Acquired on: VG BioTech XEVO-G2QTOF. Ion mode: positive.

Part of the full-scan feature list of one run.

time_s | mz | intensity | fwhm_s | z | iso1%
736 | 365.170 | 4.1e2 | 3 | - | -
736 | 233.074 | 2.4e2 | 4 | - | -
736 | 399.192 | 2.1e2 | 4 | - | -
736 | 273.108 | 1.6e2 | 5 | - | -
736 | 391.280 | 1.5e2 | 5 | - | -
736 | 103.132 | 1.4e2 | 9 | - | -
736 | 111.022 | 1.3e2 | 4 | - | -
737 | 242.283 | 3.7e2 | 5 | - | -
737 | 136.023 | 2.1e2 | 8 | - | -
737 | 182.187 | 2.1e2 | 10 | - | -
737 | 284.329 | 2.0e2 | 11 | - | -
737 | 102.091 | 1.8e2 | 5 | - | -
737 | 170.094 | 1.8e2 | 8 | - | -
737 | 275.990 | 1.6e2 | 5 | - | -
737 | 277.989 | 1.4e2 | 3 | - | -
737 | 335.207 | 3.4e2 | 6 | - | -
737 | 111.020 | 2.2e2 | 2 | - | -
737 | 337.211 | 1.4e2 | 4 | - | -
737 | 375.180 | 1.4e2 | 6 | - | -
738 | 236.144 | 2.1e2 | 16 | - | -
738 | 129.066 | 1.2e2 | 6 | - | -
738 | 128.104 | 1.2e2 | 3 | - | -
738 | 236.963 | 4.4e2 | 8 | - | -
738 | 231.099 | 4.1e2 | 11 | - | -
738 | 351.196 | 3.2e2 | 6 | - | -
738 | 233.081 | 2.1e2 | 3 | - | -
738 | 207.163 | 1.8e2 | 5 | - | -
738 | 279.090 | 1.5e2 | 7 | - | -
738 | 228.268 | 1.4e2 | 8 | - | -
739 | 88.076 | 1.5e2 | 3 | - | -
739 | 114.091 | 1.4e2 | 8 | - | -
739 | 873.185 | 1.7e2 | 4 | - | -
740 | 235.177 | 2.1e2 | 3 | - | -
740 | 189.963 | 1.6e2 | 4 | - | -
740 | 347.173 | 1.4e2 | 4 | - | -
740 | 191.965 | 1.3e2 | 9 | - | -
741 | 354.409 | 4.4e2 | 5 | - | -
741 | 224.163 | 4.0e2 | 8 | - | -
741 | 149.023 | 1.9e2 | 19 | - | -
741 | 142.096 | 1.4e2 | 18 | - | -
741 | 273.167 | 1.3e2 | 3 | - | -
741 | 598.628 | 1.3e2 | 4 | - | -
741 | 234.962 | 4.0e2 | 15 | - | -
741 | 153.135 | 2.9e2 | 3 | - | -
742 | 381.160 | 1.7e2 | 5 | - | -
742 | 143.124 | 1.3e2 | 8 | - | -
742 | 102.071 | 1.8e2 | 5 | - | -
744 | 254.155 | 3.4e2 | 7 | - | -
744 | 236.141 | 2.8e2 | 10 | - | -
744 | 207.159 | 2.8e2 | 24 | - | -
744 | 187.125 | 2.1e2 | 8 | - | -
744 | 337.216 | 2.0e2 | 4 | - | -
744 | 104.108 | 4.3e2 | 9 | - | -
744 | 381.168 | 2.5e2 | 9 | - | -
744 | 123.054 | 1.3e2 | 4 | - | -
745 | 367.190 | 4.1e2 | 10 | - | -
745 | 233.077 | 2.2e2 | 16 | - | -
745 | 367.170 | 1.6e2 | 5 | - | -
745 | 413.174 | 1.4e2 | 4 | - | -
746 | 349.180 | 4.0e2 | 2 | - | -
746 | 171.154 | 3.1e2 | 3 | - | -
746 | 363.166 | 1.7e2 | 4 | - | -
746 | 366.166 | 1.7e2 | 3 | - | -
746 | 526.238 | 1.5e2 | 3 | - | -
746 | 103.129 | 1.4e2 | 2 | - | -
746 | 136.020 | 2.4e2 | 6 | - | -
747 | 284.332 | 2.2e2 | 4 | - | -
747 | 86.080 | 1.9e2 | 8 | - | -
747 | 246.123 | 1.7e2 | 3 | - | -
747 | 351.194 | 4.4e2 | 12 | - | -
747 | 234.955 | 2.4e2 | 3 | - | -
747 | 337.208 | 1.5e2 | 5 | - | -
748 | 236.962 | 4.5e2 | 12 | - | -
748 | 354.403 | 3.8e2 | 8 | - | -
748 | 279.100 | 2.3e2 | 3 | - | -
748 | 202.178 | 1.8e2 | 4 | - | -
748 | 184.985 | 1.6e2 | 3 | - | -
748 | 350.185 | 2.3e2 | 3 | - | -
748 | 507.223 | 1.3e2 | 7 | - | -
749 | 559.084 | 3.7e2 | 2 | - | -
749 | 365.170 | 3.6e2 | 7 | - | -
749 | 170.098 | 2.3e2 | 13 | - | -
749 | 191.959 | 2.0e2 | 8 | - | -
749 | 207.155 | 1.5e2 | 5 | - | -
749 | 349.185 | 2.2e2 | 5 | - | -
750 | 537.164 | 2.3e2 | 5 | - | -
750 | 151.095 | 1.3e2 | 3 | - | -
750 | 353.205 | 2.0e2 | 4 | - | -
750 | 537.186 | 1.3e2 | 4 | - | -
752 | 354.409 | 4.0e2 | 5 | 1 | 32
752 | 536.164 | 3.9e2 | 7 | - | -
752 | 349.174 | 3.6e2 | 13 | - | -
752 | 526.224 | 2.2e2 | 5 | - | -
752 | 139.917 | 1.8e2 | 8 | - | -
752 | 369.199 | 1.5e2 | 5 | - | -
752 | 375.219 | 1.3e2 | 11 | - | -
753 | 275.124 | 2.8e2 | 4 | - | -
753 | 235.182 | 2.5e2 | 13 | - | -
753 | 569.359 | 2.2e2 | 6 | 1 | 38
753 | 731.134 | 1.4e2 | 8 | - | -
